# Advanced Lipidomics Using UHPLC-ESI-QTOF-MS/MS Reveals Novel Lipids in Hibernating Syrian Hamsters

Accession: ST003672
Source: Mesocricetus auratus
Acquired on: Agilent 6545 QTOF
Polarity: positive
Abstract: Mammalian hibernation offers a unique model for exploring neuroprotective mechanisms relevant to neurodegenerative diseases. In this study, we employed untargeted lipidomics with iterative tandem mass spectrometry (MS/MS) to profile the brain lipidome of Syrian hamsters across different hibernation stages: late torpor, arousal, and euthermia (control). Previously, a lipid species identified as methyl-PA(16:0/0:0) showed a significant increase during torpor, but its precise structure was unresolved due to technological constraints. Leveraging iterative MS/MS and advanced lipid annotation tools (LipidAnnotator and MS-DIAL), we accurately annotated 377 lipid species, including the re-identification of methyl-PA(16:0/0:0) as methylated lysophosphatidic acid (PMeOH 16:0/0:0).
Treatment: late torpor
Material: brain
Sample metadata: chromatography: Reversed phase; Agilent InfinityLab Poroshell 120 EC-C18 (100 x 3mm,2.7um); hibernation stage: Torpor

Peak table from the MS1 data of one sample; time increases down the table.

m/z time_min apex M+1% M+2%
800.714 12.61 2.1e3 - -
738.561 12.61 1.6e3 - -
898.726 12.61 1.4e3 50 -
601.518 12.62 1.5e3 - -
777.670 12.62 1.0e3 - -
116.107 12.62 9.4e2 - -
814.678 12.62 9.1e2 69 -
635.644 12.62 8.2e2 - -
894.692 12.62 8.1e2 - -
133.086 12.62 7.4e2 - -
957.820 12.62 7.2e2 - -
724.657 12.62 6.8e2 - -
172.096 12.62 6.7e2 - -
337.178 12.62 6.4e2 - -
872.710 12.64 4.9e3 51 17
710.711 12.64 2.3e3 46 -
930.763 12.64 1.1e3 - -
986.771 12.64 9.3e2 - -
780.751 12.64 9.1e2 - -
279.159 12.64 8.2e2 - -
765.672 12.64 7.0e2 - -
754.738 12.66 2.5e3 54 -
1184.393 12.66 2.1e3 104 68
1183.392 12.66 1.7e3 - -
696.687 12.66 1.5e3 59 -
1144.365 12.66 1.2e3 - -
1454.005 12.66 9.8e2 - -
1143.367 12.66 9.4e2 - -
823.747 12.66 8.3e2 - -
803.686 12.66 6.0e2 - -
647.559 12.67 3.8e3 45 -
642.603 12.67 3.7e3 40 -
865.761 12.67 3.4e3 62 43
453.430 12.67 2.2e3 35 -
625.586 12.67 1.1e3 - -
722.710 12.67 9.3e2 - -
718.668 12.67 8.7e2 - -
882.780 12.67 8.1e2 - -
413.266 12.67 7.5e2 - -
465.331 12.67 7.4e2 - -
686.635 12.67 6.8e2 - -
999.782 12.67 6.6e2 - -
663.532 12.69 1.8e3 41 -
365.105 12.69 7.4e2 - -
221.117 12.69 5.9e2 - -
181.170 12.69 5.6e2 - -
870.723 12.71 1.8e3 40 -
128.126 12.71 1.5e3 - -
425.398 12.71 1.4e3 - -
699.659 12.71 1.3e3 - -
794.735 12.71 6.5e2 - -
392.989 12.71 5.6e2 - -
117.147 12.72 6.8e2 - -
657.579 12.72 6.6e2 - -
739.657 12.74 9.7e2 53 -
318.278 12.74 6.7e2 - -
765.579 12.74 6.0e2 - -
869.720 12.76 3.0e3 - -
880.779 12.76 2.6e3 62 -
828.695 12.76 1.0e3 - -
717.577 12.76 9.4e2 - -
1480.019 12.76 8.5e2 - -
791.688 12.76 8.4e2 - -
817.611 12.77 4.2e3 76 -
1013.797 12.77 2.6e3 61 28
337.179 12.77 8.5e2 - -
319.284 12.77 6.7e2 - -
225.133 12.77 5.8e2 - -
498.402 12.77 5.6e2 - -
1259.411 12.79 2.1e3 73 -
1257.412 12.79 1.5e3 112 -
158.154 12.79 1.1e3 - -
1431.012 12.79 1.0e3 - -
465.388 12.79 8.4e2 - -
1217.385 12.79 7.7e2 107 -
283.011 12.79 6.4e2 - -
469.316 12.79 6.0e2 - -
140.126 12.81 1.9e3 - -
603.534 12.81 1.7e3 59 -
607.603 12.81 1.3e3 59 -
1451.989 12.81 1.3e3 72 -
852.758 12.81 1.2e3 - -
685.619 12.81 9.6e2 - -
817.700 12.81 6.9e2 - -
386.382 12.81 6.3e2 - -
950.770 12.82 5.6e3 - -
879.775 12.82 3.7e3 - -
1478.006 12.82 1.3e3 - -
768.755 12.82 1.2e3 - -
1457.028 12.82 1.1e3 - -
736.726 12.82 1.1e3 72 -
649.659 12.82 7.6e2 - -
680.663 12.82 6.4e2 - -
361.365 12.82 6.4e2 - -
753.671 12.84 4.0e3 52 -
697.646 12.84 2.9e3 54 -
712.645 12.84 2.1e3 52 -
661.575 12.84 1.4e3 - -
656.619 12.84 1.2e3 - -
789.619 12.84 9.8e2 - -
639.611 12.84 8.2e2 - -
132.139 12.84 7.7e2 - -
484.411 12.84 7.3e2 - -
711.710 12.84 6.1e2 - -
1350.370 12.86 4.5e3 - -
599.461 12.86 6.6e2 - -
909.814 12.86 5.9e2 - -
952.759 12.87 3.7e3 42 -
861.676 12.87 2.3e3 71 -
893.792 12.87 2.2e3 61 -
779.689 12.87 1.6e3 58 -
498.400 12.87 6.7e2 - -
366.996 12.87 6.3e2 - -
663.674 12.87 5.5e2 - -
655.633 12.89 1.5e3 - -
443.344 12.89 9.6e2 - -
738.662 12.89 7.6e2 - -
439.147 12.89 6.2e2 - -
440.357 12.89 5.6e2 - -
1331.431 12.91 1.4e3 124 -
843.711 12.91 1.3e3 - -
924.015 12.91 8.9e2 - -
851.778 12.91 8.8e2 - -
847.663 12.91 8.7e2 - -
863.638 12.91 8.2e2 - -
909.751 12.91 8.0e2 79 -
708.695 12.91 7.9e2 - -
270.000 12.91 7.5e2 - -
300.289 12.91 7.5e2 - -
309.228 12.91 6.8e2 - -
177.014 12.91 6.2e2 - -
192.139 12.91 6.1e2 - -
383.329 12.91 6.1e2 - -
805.702 12.92 2.4e3 58 -
842.708 12.92 1.3e3 - -
987.797 12.92 7.9e2 - -
621.519 12.92 5.9e2 - -
818.591 12.92 5.9e2 - -
586.458 12.92 5.9e2 - -
764.677 12.94 9.1e2 - -
629.502 12.94 6.1e2 - -
703.537 12.94 5.7e2 - -
790.692 12.96 7.5e2 - -
1054.820 12.96 7.0e2 - -
188.965 12.96 6.8e2 - -
240.152 12.96 5.8e2 - -
738.743 12.97 2.5e3 45 -
782.769 12.97 2.2e3 59 -
907.808 12.97 1.7e3 64 -
724.719 12.97 1.7e3 45 -
962.911 12.97 1.7e3 77 38
831.717 12.97 1.6e3 80 -
624.624 12.97 1.3e3 - -
196.181 12.97 1.3e3 - -
503.007 12.97 5.5e2 - -
670.633 12.99 2.6e3 55 -
481.462 12.99 1.6e3 - -
691.563 12.99 1.2e3 69 -
653.613 12.99 1.1e3 - -
752.676 12.99 9.5e2 - -
746.698 12.99 8.7e2 - -
425.399 12.99 7.2e2 - -
534.996 12.99 6.7e2 - -
898.753 13.01 3.6e3 - -
1424.388 13.01 2.8e3 136 -
675.589 13.01 2.4e3 47 -
767.689 13.01 1.5e3 61 -
726.661 13.01 9.2e2 - -
372.322 13.01 7.8e2 - -
750.745 13.01 7.2e2 - -
108.081 13.01 7.1e2 - -
453.429 13.01 7.1e2 - -
858.732 13.01 6.2e2 - -
621.620 13.01 6.0e2 - -
876.860 13.02 1.5e3 56 -
603.534 13.02 1.2e3 - -
681.651 13.02 9.8e2 - -
867.779 13.02 7.5e2 - -
868.603 13.02 6.1e2 - -
921.857 13.02 6.1e2 - -
181.169 13.02 6.0e2 - -
329.019 13.02 5.7e2 - -
1459.044 13.04 8.9e2 - -
409.372 13.04 8.0e2 - -
215.983 13.04 6.5e2 - -
318.279 13.04 6.2e2 - -
813.010 13.04 6.1e2 - -
1041.829 13.06 1.1e3 74 -
1405.450 13.06 1.1e3 138 -
935.780 13.06 9.8e2 - -
877.654 13.06 7.8e2 - -
899.757 13.07 1.2e3 - -
469.316 13.07 6.5e2 - -
427.389 13.07 5.9e2 - -
819.718 13.09 2.7e3 60 -
856.724 13.09 1.3e3 84 -
778.692 13.09 1.1e3 - -
673.026 13.09 6.0e2 - -
679.671 13.11 3.0e3 - -
327.381 13.11 1.2e3 - -
